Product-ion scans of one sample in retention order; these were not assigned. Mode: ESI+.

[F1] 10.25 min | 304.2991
mz	relative abundance
91.0549	0.36
121.0267	0.33
177.0116	0.20
178.9911	0.20
212.2409	0.23
213.2417	0.23
282.9843	0.27
284.2975	0.16
285.1214	0.14
302.1676	0.19
302.3051	0.42
304.3026	1.00

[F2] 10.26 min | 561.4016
mz	relative abundance
82.9438	0.06
87.0422	0.05
158.9702	0.07
282.2757	0.11
303.2129	0.06
369.1006	0.05
443.3063	0.05
457.2671	0.10
515.3220	0.10
550.9406	0.05
558.5526	0.05
559.1242	0.07
559.3821	1.00
559.5220	0.39

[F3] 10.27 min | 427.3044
mz	relative abundance
90.9744	0.10
121.0320	0.04
158.9640	0.03
176.0318	0.03
190.9003	0.05
203.1327	0.03
312.2753	0.03
326.0688	0.03
358.1462	0.03
397.1160	0.03
408.3367	0.04
425.2457	0.04
425.2845	0.12
427.3001	1.00

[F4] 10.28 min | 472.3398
mz	relative abundance
90.9777	1.00
123.0570	0.70
155.1074	1.00
156.1358	0.73
207.9749	0.65
209.1207	0.65
238.9136	0.70
250.9544	0.68
283.1506	0.97
306.8908	0.87
398.7536	0.92
442.8389	0.84
469.2261	0.76
469.7807	0.95

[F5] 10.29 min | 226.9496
mz	relative abundance
90.9768	1.00
119.9729	0.09
140.9939	0.05
143.9621	0.07
158.9649	0.08
161.9672	0.07
164.9661	0.07
172.0449	0.07
211.0970	0.06

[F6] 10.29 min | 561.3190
mz	relative abundance
175.1482	0.04
225.1896	0.07
264.2750	0.05
310.3076	0.04
457.2690	0.10
498.9982	0.06
515.3195	0.20
533.2997	0.05
536.4924	0.06
546.5123	0.05
559.2236	0.06
559.3786	0.69
559.5201	0.46
561.3259	1.00

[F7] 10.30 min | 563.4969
mz	relative abundance
90.9809	0.04
147.1078	0.05
158.9677	0.07
244.9910	0.04
263.2415	0.05
281.2451	0.05
310.3037	0.05
515.3101	0.04
560.3475	0.07
560.3872	0.14
560.5193	0.19
561.3239	1.00
561.3902	0.39
561.5216	0.05

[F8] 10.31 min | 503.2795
mz	relative abundance
183.0136	0.03
233.1720	0.03
322.9400	0.03
357.1811	0.03
364.9843	0.07
399.2354	0.03
415.2151	0.04
437.1906	0.07
445.3265	0.04
457.2165	0.07
457.2754	0.14
458.2781	0.03
501.3719	0.27
503.2807	1.00

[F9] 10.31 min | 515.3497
mz	relative abundance
133.1027	0.03
156.0737	0.04
158.9666	0.04
190.9037	0.04
269.0169	0.04
283.2594	0.05
351.0049	0.05
469.3153	0.04
474.9709	0.04
512.2996	0.04
512.5099	0.06
513.3476	0.10
513.5158	0.07
515.3537	1.00

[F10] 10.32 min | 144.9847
mz	relative abundance
118.9673	0.03
121.9668	1.00
123.9669	0.04
131.9618	0.11

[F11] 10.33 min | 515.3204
mz	relative abundance
138.9056	0.51
165.0714	0.45
318.1320	0.49
350.0718	0.65
381.3006	0.57
411.2673	0.40
429.0616	0.45
458.3615	0.46
469.3121	0.89
499.5457	0.55
512.3480	0.40
512.4974	0.60
513.3488	1.00
513.5079	0.74

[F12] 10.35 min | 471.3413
mz	relative abundance
159.1371	0.93
206.9018	0.52
258.8928	0.61
264.9964	0.39
312.1953	1.00
332.9785	0.46
334.9711	0.39
386.9451	0.57
408.3811	0.39
410.2756	0.37
424.3644	0.35
451.3583	0.54
468.5220	0.61
468.9973	0.63

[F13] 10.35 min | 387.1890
mz	relative abundance
184.9724	0.10
209.1475	0.12
330.9622	0.12
341.1954	0.55
342.1926	0.12
343.2120	0.14
344.9669	0.10
352.6919	0.27
371.2427	0.23
385.1892	0.13
385.2548	0.89
385.2923	1.00

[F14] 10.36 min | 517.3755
mz	relative abundance
269.9604	0.03
314.1230	0.03
328.8522	0.03
446.9959	0.04
450.9944	0.03
479.3251	0.07
480.3404	0.03
515.3534	1.00
517.3696	0.69

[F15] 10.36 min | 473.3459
mz	relative abundance
98.9853	0.07
281.1382	0.06
303.1472	0.06
305.9165	0.04
325.7725	0.06
341.2028	0.04
350.9952	0.06
421.1213	0.05
470.9858	0.04
471.1110	0.07
471.1649	0.06
471.1917	0.06
471.3321	0.89
473.3477	1.00

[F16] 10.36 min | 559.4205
mz	relative abundance
87.0434	1.00
124.0909	0.34
302.0541	0.13
438.9705	0.14
443.3336	0.16
457.2750	0.16
479.3535	0.13
515.3184	0.31
531.2788	0.20
540.4125	0.17
556.3909	0.23
556.4412	0.42
557.3481	0.26
557.4619	0.18

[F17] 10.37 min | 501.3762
mz	relative abundance
90.9793	0.11
101.0741	0.10
308.9495	0.10
323.2244	0.12
341.1965	0.09
364.4415	0.19
371.1560	0.09
418.9879	0.10
459.3107	0.11
498.2704	0.11
498.3446	0.16
499.2689	0.11
499.3726	0.21
501.3756	1.00

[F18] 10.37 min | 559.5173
mz	relative abundance
80.9465	0.05
81.0312	0.07
87.0422	0.07
137.1033	0.05
212.1342	0.05
320.1436	0.06
334.9886	0.05
357.1582	0.05
539.3870	0.05
556.3744	0.11
556.4329	0.09
556.8645	0.05
557.3972	0.09
559.5205	1.00

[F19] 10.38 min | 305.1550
mz	relative abundance
91.0510	0.06
113.0591	0.05
158.9697	0.08
212.2329	0.06
220.0469	0.05
255.1854	0.05
262.8790	0.04
303.1438	0.09
303.3046	0.08
305.1543	1.00

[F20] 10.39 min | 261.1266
mz	relative abundance
82.9448	0.45
90.9809	1.00
146.0677	0.55
147.0698	0.62
189.0530	0.71
243.1386	0.45
249.9188	0.74

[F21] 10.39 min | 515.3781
mz	relative abundance
355.1770	0.55
419.8553	0.54
467.3761	0.54
469.3543	0.54
471.7383	0.54
472.9592	0.55
489.8130	0.71
495.3766	0.66
512.3273	0.89
512.3929	0.77
512.5013	0.70
513.3077	0.59
513.3625	0.75
513.4016	1.00

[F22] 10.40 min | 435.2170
mz	relative abundance
85.1043	0.04
98.9843	1.00
146.9794	0.05
162.9992	0.07
180.9772	0.03
197.0402	0.05
228.1212	0.03
242.2756	0.04
321.1393	0.06
326.9489	0.03
336.1309	0.04
416.2503	0.04
433.2688	0.05
435.2208	0.17

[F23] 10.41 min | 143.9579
mz	relative abundance
86.0974	0.05
116.9703	0.05
121.9244	0.06
121.9657	1.00
126.0529	0.05
131.9633	0.30

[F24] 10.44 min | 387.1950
mz	relative abundance
158.9607	0.04
216.9048	0.04
218.9199	0.04
221.0528	0.05
280.1820	0.08
318.9294	0.04
321.1515	0.04
340.2243	0.06
341.1996	0.09
342.1808	0.05
384.2843	0.05
385.2517	0.25
385.2912	0.26
387.2004	1.00

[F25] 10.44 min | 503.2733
mz	relative abundance
107.9605	0.09
159.1161	0.10
177.0697	0.10
201.1143	0.14
218.9823	0.13
234.2404	0.14
275.1996	0.10
322.7619	0.12
368.9855	0.09
371.1504	0.10
397.2625	0.10
435.2893	0.10
457.2787	0.37
501.3763	1.00

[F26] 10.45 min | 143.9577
mz	relative abundance
117.9615	0.04
117.9802	0.05
121.9664	1.00
131.9608	0.17

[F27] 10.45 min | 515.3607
mz	relative abundance
131.0677	0.34
133.0775	0.34
177.1141	0.36
220.0040	0.38
253.9107	0.40
315.0253	0.38
345.1746	0.43
346.8893	0.56
359.2234	0.44
495.3870	1.00
512.5169	0.62
513.3388	0.87
513.3815	0.49
513.5001	0.36

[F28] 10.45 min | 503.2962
mz	relative abundance
317.1637	0.19
336.9775	0.20
371.1462	0.19
399.2432	0.21
411.1388	0.18
420.9939	0.19
455.1742	0.19
457.1556	0.22
457.2822	0.86
458.2764	0.29
479.9180	0.28
501.0735	0.20
501.2972	0.27
501.3833	1.00

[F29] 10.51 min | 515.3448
mz	relative abundance
226.9500	0.49
232.0918	0.60
255.1570	0.62
267.0284	0.47
272.1176	0.44
336.2190	0.41
406.0213	0.47
428.2662	0.53
437.1880	0.49
467.3611	0.46
469.3187	1.00
475.9849	0.44
479.3193	0.46
512.5134	0.84

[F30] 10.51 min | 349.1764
mz	relative abundance
162.9982	0.44
189.0143	0.44
213.0047	0.30
227.1974	0.41
249.1395	0.34
315.0980	0.55
329.1912	0.32
347.1756	1.00
347.2055	0.23
347.3028	0.26

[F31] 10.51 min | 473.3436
mz	relative abundance
117.9492	0.07
211.1340	0.05
266.2828	0.06
267.1717	0.06
317.1718	0.08
399.2756	0.04
402.2231	0.04
404.9705	0.05
454.3411	0.04
460.2000	0.07
471.1672	0.07
471.2603	0.05
471.3322	1.00
473.3411	0.96

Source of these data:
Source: Homo sapiens
Instrument: maXis
Study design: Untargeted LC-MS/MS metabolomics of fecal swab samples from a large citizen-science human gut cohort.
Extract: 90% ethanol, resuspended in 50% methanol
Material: feces
Clinical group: unhealthy (not otherwise specified)
Dataset: AmericanGut3K dataset
